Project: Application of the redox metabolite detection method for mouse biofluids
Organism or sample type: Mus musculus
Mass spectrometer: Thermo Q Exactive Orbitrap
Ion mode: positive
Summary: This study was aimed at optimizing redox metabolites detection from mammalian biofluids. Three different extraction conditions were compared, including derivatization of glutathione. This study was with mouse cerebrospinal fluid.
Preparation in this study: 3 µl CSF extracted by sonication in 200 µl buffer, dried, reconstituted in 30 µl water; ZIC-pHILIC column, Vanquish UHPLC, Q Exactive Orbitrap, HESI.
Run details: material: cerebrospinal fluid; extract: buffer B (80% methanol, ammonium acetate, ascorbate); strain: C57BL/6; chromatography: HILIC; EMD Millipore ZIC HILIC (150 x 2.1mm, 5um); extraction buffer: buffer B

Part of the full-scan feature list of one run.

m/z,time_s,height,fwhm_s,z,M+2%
489.360,432,1.6e4,12,-,-
190.978,434,2.5e4,20,-,-
314.146,434,2.5e4,93,-,-
332.948,434,1.8e4,15,-,-
177.112,434,1.6e4,12,-,-
626.534,434,1.5e4,14,-,-
300.988,435,3.4e4,17,-,-
126.055,435,2.3e4,98,-,-
253.975,435,2.0e4,14,-,-
256.962,435,1.9e4,21,-,-
284.098,435,1.8e4,11,-,-
156.102,435,1.7e4,63,-,-
476.198,435,1.6e4,18,-,-
417.376,435,1.6e4,21,-,-
226.000,437,3.7e4,20,-,-
206.955,437,3.7e4,21,-,-
170.117,437,2.5e4,60,-,-
180.044,437,2.2e4,21,-,-
328.977,437,1.8e4,18,-,-
296.954,438,2.7e4,23,-,-
118.068,438,2.2e4,14,-,-
358.201,438,2.2e4,27,-,-
384.970,438,1.9e4,14,-,-
165.051,438,1.8e4,15,-,-
176.994,438,1.6e4,18,-,-
276.953,438,1.6e4,12,-,-
210.022,440,2.2e4,20,-,-
145.122,440,2.1e4,12,-,-
188.954,440,1.9e4,17,-,-
293.174,440,1.7e4,9,-,-
101.107,440,1.7e4,30,-,-
197.117,441,2.0e4,11,-,-
364.022,441,1.7e4,8,-,-
141.139,441,1.6e4,14,-,-
200.201,441,1.4e4,8,-,-
293.195,441,1.4e4,14,-,-
130.067,443,5.0e4,11,-,-
257.026,443,4.9e4,17,-,-
142.969,443,3.5e4,20,-,-
354.102,443,3.2e4,47,-,-
270.217,443,3.0e4,60,-,-
364.342,443,2.5e4,15,-,-
121.087,443,2.5e4,14,-,-
346.310,443,2.3e4,15,-,-
336.105,443,2.3e4,36,-,-
319.078,443,1.7e4,11,-,-
509.323,443,1.7e4,27,-,-
111.055,443,1.6e4,21,-,-
250.051,444,2.6e4,45,-,-
144.175,444,2.0e4,50,-,-
196.105,444,1.7e4,30,-,-
196.126,444,1.7e4,30,-,-
319.284,444,1.6e4,41,-,-
340.267,444,1.6e4,21,-,-
127.076,446,4.8e4,26,-,-
156.074,446,3.5e4,21,-,-
207.017,446,2.0e4,59,-,-
150.091,446,1.7e4,20,-,-
174.112,446,1.6e4,20,-,-
173.081,447,2.6e4,23,-,-
234.148,447,2.1e4,65,-,-
129.066,447,1.9e4,45,-,-
120.089,447,1.9e4,30,-,-
129.091,447,1.9e4,11,-,-
426.209,447,1.6e4,15,-,-
136.076,449,5.3e4,20,-,-
269.074,449,3.8e4,17,-,-
90.091,449,3.4e4,50,-,-
167.154,449,2.4e4,14,-,-
382.876,449,2.4e4,15,-,-
195.138,449,2.3e4,75,-,-
172.141,449,2.3e4,47,-,-
221.138,449,2.1e4,17,-,-
180.102,449,1.6e4,68,-,-
236.072,450,5.7e4,20,-,-
123.044,450,2.8e4,18,-,-
137.025,450,2.1e4,42,-,-
226.045,450,2.0e4,11,-,-
274.910,450,2.0e4,9,-,-
126.091,450,1.9e4,23,-,-
258.054,452,2.7e4,15,-,-
125.038,452,2.6e4,26,-,-
157.086,452,1.8e4,15,-,-
150.128,452,1.7e4,53,-,-
120.065,452,1.3e4,12,-,-
202.921,453,4.7e4,14,-,-
197.975,453,4.5e4,15,-,-
189.123,453,3.8e4,18,-,-
118.068,453,2.8e4,150,-,-
136.950,453,2.8e4,9,-,-
115.075,453,2.6e4,59,-,-
143.081,453,2.6e4,36,-,-
212.164,453,2.4e4,42,-,-
425.363,453,1.7e4,23,-,-
96.957,453,1.6e4,8,-,-
175.058,455,5.0e4,18,-,-
175.071,455,4.1e4,44,-,-
160.120,455,3.7e4,66,-,-
162.929,455,3.1e4,12,-,-
194.154,455,2.3e4,15,-,-
177.112,455,2.2e4,30,-,-
205.137,455,2.1e4,17,-,-
200.201,455,2.1e4,24,-,-
400.887,455,1.9e4,8,-,-
270.279,455,1.7e4,14,-,-
196.133,455,1.6e4,9,-,-
71.085,455,1.3e4,12,-,-
240.969,456,5.3e4,12,-,-
312.362,456,2.3e4,32,-,-
251.988,456,2.1e4,24,-,-
116.107,456,1.8e4,20,-,-
117.139,456,1.7e4,23,-,-
663.452,456,1.7e4,27,-,-
166.064,456,1.7e4,12,-,-
167.081,456,1.5e4,24,-,-
124.041,456,1.5e4,9,-,-
374.902,456,1.4e4,11,-,-
760.218,458,2.2e4,26,-,-
477.397,458,2.1e4,23,-,-
223.096,458,1.9e4,21,-,-
182.009,458,1.6e4,9,-,-
140.959,459,4.2e4,17,-,-
145.122,459,1.7e4,20,-,-
141.066,459,1.6e4,12,-,-
293.972,461,2.2e4,6,-,-
118.065,461,2.1e4,20,-,-
191.128,461,2.1e4,92,-,-
166.134,461,2.1e4,8,-,-
79.021,461,2.0e4,44,-,-
116.016,461,2.0e4,32,-,-
214.984,461,2.0e4,21,-,-
376.897,461,1.6e4,9,-,-
262.143,461,1.3e4,18,-,-
293.195,463,2.0e4,18,-,-
230.175,463,1.6e4,12,-,-
189.087,464,4.9e4,23,-,-
185.117,464,2.9e4,176,-,-
285.200,464,2.4e4,35,-,-
154.086,464,2.3e4,112,-,-
268.190,464,2.1e4,83,-,-
72.081,464,2.0e4,15,-,-
340.267,464,1.9e4,18,-,-
101.107,464,1.9e4,17,-,-
141.029,464,1.8e4,8,-,-
209.003,464,1.5e4,8,-,-
124.897,466,3.0e4,21,-,-
161.092,466,2.9e4,12,-,-
82.945,466,2.5e4,17,-,-
405.299,466,2.5e4,118,-,-
111.055,466,2.2e4,20,-,-
439.381,466,1.9e4,12,-,-
449.293,466,1.7e4,15,-,-
126.895,467,2.7e4,26,-,-
244.117,467,1.9e4,12,-,-
380.868,467,1.8e4,9,-,-
257.999,469,2.8e4,11,-,-
156.984,469,2.7e4,27,-,-
198.010,469,2.6e4,26,-,-
146.081,469,2.5e4,29,-,-
169.086,469,2.4e4,194,-,-
904.828,469,1.6e4,14,-,-
273.976,470,3.5e4,32,-,-
296.925,470,3.1e4,18,-,-
197.117,470,2.0e4,14,-,-
298.922,470,1.7e4,12,-,-
224.185,470,1.6e4,9,-,-
288.253,470,1.5e4,18,-,-
247.056,472,2.8e4,15,-,-
167.045,472,2.7e4,14,-,-
234.134,472,1.6e4,14,-,-
141.006,472,1.5e4,11,-,-
252.123,473,3.4e4,223,-,-
137.035,473,2.4e4,12,-,-
203.143,473,2.3e4,83,-,-
396.051,473,2.1e4,18,-,-
390.968,473,2.0e4,11,-,-
711.068,473,1.7e4,15,-,-
752.514,473,1.7e4,15,-,-
159.065,473,1.6e4,21,-,-
240.964,475,2.8e4,12,-,-
715.061,475,2.3e4,12,-,-
539.163,475,2.1e4,78,-,-
155.046,475,2.0e4,35,-,-
227.200,475,1.8e4,63,-,-
283.985,476,4.3e4,27,-,-
182.033,476,3.1e4,36,-,-
191.111,476,2.0e4,30,-,-
150.091,476,1.8e4,12,-,-
262.003,478,3.3e4,23,-,-
296.052,478,2.6e4,16,-,-
355.116,478,2.2e4,12,-,-
300.955,478,2.2e4,23,-,-
222.112,478,2.1e4,33,-,-
684.612,478,1.8e4,30,-,-
477.033,479,2.8e4,18,-,-
235.030,479,2.4e4,12,-,-
193.159,479,2.3e4,44,-,-
220.133,479,2.0e4,42,-,-
492.032,479,1.9e4,16,-,-
450.986,479,1.5e4,12,-,-
